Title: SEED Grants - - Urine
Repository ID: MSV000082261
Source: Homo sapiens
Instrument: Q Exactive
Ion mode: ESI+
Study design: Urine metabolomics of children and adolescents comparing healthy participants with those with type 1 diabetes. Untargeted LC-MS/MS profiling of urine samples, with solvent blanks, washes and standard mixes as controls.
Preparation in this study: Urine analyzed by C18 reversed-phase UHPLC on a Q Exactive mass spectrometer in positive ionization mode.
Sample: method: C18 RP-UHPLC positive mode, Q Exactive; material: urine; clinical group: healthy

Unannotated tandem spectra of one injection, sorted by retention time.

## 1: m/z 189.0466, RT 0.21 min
101.019 44
118.046 73
119.030 366
129.014 72
137.041 200
147.025 1000
148.026 74
161.052 196
165.036 264
179.062 104

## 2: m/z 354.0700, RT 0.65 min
121.028 45
177.050 60
197.012 44
208.028 133
226.039 572
240.020 71
244.049 134
252.018 458
268.061 65
270.028 1000
271.031 55
288.039 50
294.039 370
312.049 271

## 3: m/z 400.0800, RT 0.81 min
100.076 39
114.066 123
144.081 44
146.060 192
156.077 129
188.071 1000
189.043 84
189.074 67
192.032 81
205.097 160
215.023 92
227.079 116
232.049 38
295.096 35

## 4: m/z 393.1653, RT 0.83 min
146.060 199
149.023 31
188.070 1000
189.074 69
205.097 258
248.974 55
290.995 55

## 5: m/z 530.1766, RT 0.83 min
144.081 32
146.060 200
188.071 1000
189.074 57
205.097 238

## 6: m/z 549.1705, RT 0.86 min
146.060 196
188.070 1000
189.074 60
205.097 231

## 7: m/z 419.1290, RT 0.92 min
61.040 1000
86.097 46
114.066 65
137.059 199
183.065 48
188.070 158

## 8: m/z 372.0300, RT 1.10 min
114.066 184
116.998 64
135.007 61
180.065 177
196.028 69
206.012 206
224.023 1000
230.023 203
242.033 207
248.034 361
266.045 462
287.983 131
311.995 84
330.006 322

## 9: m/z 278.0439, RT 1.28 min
56.965 81
134.033 41
185.107 52
192.033 288
210.044 1000
211.048 49
228.054 208
231.112 113
236.023 490
245.028 81
254.033 757
255.037 43
272.044 49
278.045 41

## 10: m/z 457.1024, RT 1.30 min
192.033 302
210.044 1000
211.047 49
228.054 198
236.023 595
254.033 982
255.037 45
272.043 56
327.101 257
345.112 49
353.081 59
397.071 545
398.074 67
415.081 214

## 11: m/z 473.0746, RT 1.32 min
105.033 147
118.065 495
208.005 452
225.032 153
226.016 94
250.027 132
268.040 73
310.039 52
325.063 1000
326.066 92
328.050 150
341.057 59
343.074 198
413.041 52

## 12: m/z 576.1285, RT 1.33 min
192.033 315
210.044 989
211.047 45
228.054 206
236.023 601
254.033 1000
255.037 45
272.043 51
327.101 317
345.112 53
353.081 82
397.070 857
398.074 89
415.081 334

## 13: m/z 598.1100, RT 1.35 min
202.048 31
258.005 760
276.015 559
393.073 126
419.053 1000
437.061 34

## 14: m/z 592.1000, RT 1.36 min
105.033 177
118.065 500
208.006 246
310.038 200
324.056 76
325.063 1000
326.064 129
327.042 73
328.050 446
329.052 177
340.050 227
341.055 172
343.075 168
413.041 102

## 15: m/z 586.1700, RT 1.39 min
192.035 82
192.054 296
210.044 419
210.065 330
218.071 361
236.023 298
236.080 187
246.065 370
254.034 627
264.075 544
309.112 86
397.074 78
407.113 1000
425.124 208

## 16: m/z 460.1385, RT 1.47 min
116.002 200
130.050 212
134.013 133
160.028 71
188.060 128
196.064 69
210.044 54
214.075 185
237.091 394
238.075 61
255.101 1000
273.111 217
299.091 63
460.137 47

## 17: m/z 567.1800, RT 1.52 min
116.002 52
134.012 55
142.018 85
160.028 161
192.033 97
206.049 130
218.048 54
259.075 1000
260.055 60
277.085 765
303.067 146
344.128 173
479.196 47
567.174 74

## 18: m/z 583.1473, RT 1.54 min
157.990 104
175.016 80
208.005 168
232.042 150
234.021 1000
235.024 85
273.031 141
274.040 518
275.046 601
293.057 768
307.037 470
319.037 233
360.102 87
361.084 73

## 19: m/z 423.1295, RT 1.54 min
93.070 46
116.002 58
134.012 59
160.028 60
192.032 41
206.049 118
259.075 1000
260.056 97
274.039 243
277.085 747
319.107 55
321.075 192
339.085 88
363.098 114

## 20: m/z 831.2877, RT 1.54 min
142.018 66
160.028 110
192.034 71
206.049 91
259.075 1000
260.059 54
277.085 763
278.091 40
344.128 182
395.127 42
479.196 56
523.186 55
567.176 210

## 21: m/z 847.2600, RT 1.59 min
232.042 136
234.021 1000
273.033 83
274.039 932
275.046 778
293.058 825
294.060 79
307.036 617
319.037 304
320.035 65

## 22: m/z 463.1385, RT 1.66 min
97.991 68
116.002 180
134.012 142
188.038 41
206.049 334
218.013 45
224.060 71
236.059 48
259.075 1000
260.059 183
277.086 739
321.074 210
419.147 124
463.139 227

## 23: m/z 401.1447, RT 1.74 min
70.065 70
97.991 70
116.002 89
134.012 83
142.017 62
188.059 62
214.074 62
229.154 59
237.091 308
255.101 1000
273.111 203
297.123 139
299.090 152
341.113 138

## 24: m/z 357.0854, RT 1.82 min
114.066 1000
115.070 59
186.021 35
212.037 138
253.063 91
271.073 175
285.052 128

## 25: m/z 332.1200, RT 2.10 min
85.028 35
86.096 69
149.059 73
177.054 77
202.075 80
204.091 153
207.029 67
222.102 66
230.070 627
231.073 32
248.080 1000
266.092 37
272.091 417
290.102 266

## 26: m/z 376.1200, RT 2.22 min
124.052 66
139.075 618
140.079 31
165.055 154
183.065 1000
184.069 51
319.136 123

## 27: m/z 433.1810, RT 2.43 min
61.040 39
85.028 46
133.101 33
135.117 138
137.059 43
141.018 88
161.096 39
179.107 235
197.117 1000
198.120 52

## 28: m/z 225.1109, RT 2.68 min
81.034 172
95.049 207
114.066 209
119.085 529
123.080 167
133.101 241
147.080 436
161.096 875
165.091 264
178.098 528
179.106 552
189.091 658
207.101 416
225.109 1000

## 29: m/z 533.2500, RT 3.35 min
61.040 60
217.159 1000
218.162 272
235.169 445
236.173 127
315.147 32

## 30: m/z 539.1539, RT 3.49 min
81.070 35
120.081 35
121.065 40
167.107 43
189.043 57
249.184 33
267.121 53
303.089 124
321.100 1000
322.105 54
339.112 386
479.122 866
480.124 54
497.131 114

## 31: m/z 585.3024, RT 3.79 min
61.040 303
131.085 65
185.131 61
235.147 70
253.195 354
277.194 273
283.205 234
295.204 635
301.215 1000
313.215 625
319.225 397
331.226 833
349.239 282
488.274 65

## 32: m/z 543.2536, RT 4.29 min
61.040 334
151.075 1000
152.079 53
163.075 119
175.075 140
177.090 44
191.106 312
217.086 58
247.096 40
271.168 113
289.179 646
290.183 59
307.189 116
465.252 44

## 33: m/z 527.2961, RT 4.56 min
61.040 1000
107.085 56
135.117 30
141.018 91
215.179 69
255.211 695
256.216 54
273.220 362
291.231 73
351.185 71
431.246 58

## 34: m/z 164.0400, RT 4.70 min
56.965 55
69.034 47
84.960 137
100.024 58
100.076 109
120.081 46
122.027 46
135.008 74
139.029 55
139.982 60
140.030 52
141.025 1000
147.045 56
164.041 379

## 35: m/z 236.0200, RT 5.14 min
74.931 91
83.021 169
98.986 503
116.997 575
134.963 116
135.007 548
152.974 925
153.018 72
159.019 427
170.944 128
170.984 607
177.029 1000
194.995 196
195.040 73

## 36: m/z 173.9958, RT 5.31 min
74.931 97
98.986 90
116.997 152
130.065 1000
135.008 191
135.055 63
151.938 59
152.974 48
170.984 37

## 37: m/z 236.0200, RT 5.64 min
83.022 144
98.987 400
116.997 490
134.963 135
135.008 539
152.934 120
152.974 817
159.019 469
170.944 309
170.984 614
177.029 1000
194.995 231
195.040 80
213.006 109

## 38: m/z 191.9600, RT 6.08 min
90.903 56
132.925 37
132.969 83
141.025 66
145.101 31
146.060 129
150.935 390
151.050 63
168.946 1000
169.020 49
186.956 42
191.962 55

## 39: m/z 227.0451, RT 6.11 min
84.960 388
98.987 93
101.986 53
102.970 89
114.066 91
116.997 137
117.980 73
119.997 60
120.981 60
135.008 125
144.992 245
161.969 82
163.003 1000
181.013 139

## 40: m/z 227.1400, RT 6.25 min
84.960 418
98.986 113
101.986 66
102.970 105
114.066 70
116.997 173
119.975 60
135.008 152
144.992 282
163.003 1000
163.965 54
181.013 122
186.018 59
227.140 81

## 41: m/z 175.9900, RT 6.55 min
74.931 58
98.987 73
116.997 105
130.065 1000
130.123 46
131.068 37
133.928 42
135.008 180
135.055 70
135.927 44
151.940 159
152.974 78
153.937 128
170.984 54

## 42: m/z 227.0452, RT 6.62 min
84.960 378
98.987 108
101.986 55
102.970 109
114.066 99
116.997 133
117.980 132
119.975 63
135.008 159
144.992 220
161.970 137
163.003 1000
163.965 85
181.013 145

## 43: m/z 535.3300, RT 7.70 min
53.906 40
57.070 64
115.990 43
166.808 46
224.205 44
251.047 468
289.940 43
307.110 454
308.110 52
363.172 1000
419.235 320
475.296 57

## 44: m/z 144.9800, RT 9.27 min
62.929 167
98.096 31
103.956 107
121.966 1000
144.982 56

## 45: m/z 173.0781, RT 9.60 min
53.984 54
59.041 62
59.061 161
76.107 82
84.005 69
86.097 151
114.091 108
128.949 83
147.975 78
150.825 71
173.079 1000

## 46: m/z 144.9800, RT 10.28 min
62.929 177
98.096 35
103.955 102
121.966 1000
144.982 82

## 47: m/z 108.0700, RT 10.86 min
57.999 100
58.954 98
68.050 196
108.069 1000

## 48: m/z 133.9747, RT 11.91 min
89.002 339
90.001 1000
91.000 308
98.007 184
99.006 539
100.006 169
101.011 169
102.011 34
113.017 36
117.959 117
118.960 48
119.957 243
120.965 49
121.957 75

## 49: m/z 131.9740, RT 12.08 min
56.965 191
61.040 146
68.008 377
72.937 157
77.013 835
86.018 99
87.004 251
88.004 1000
89.002 447
97.009 284
98.007 125
113.963 219
115.964 221
131.974 115

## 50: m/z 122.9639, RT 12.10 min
56.965 323
70.013 159
79.018 1000
88.023 418

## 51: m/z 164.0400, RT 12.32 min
61.040 86
84.960 435
98.987 75
102.970 125
113.964 74
116.997 120
118.967 98
119.975 99
135.008 169
139.029 78
139.982 123
140.972 65
141.025 1000
164.041 354
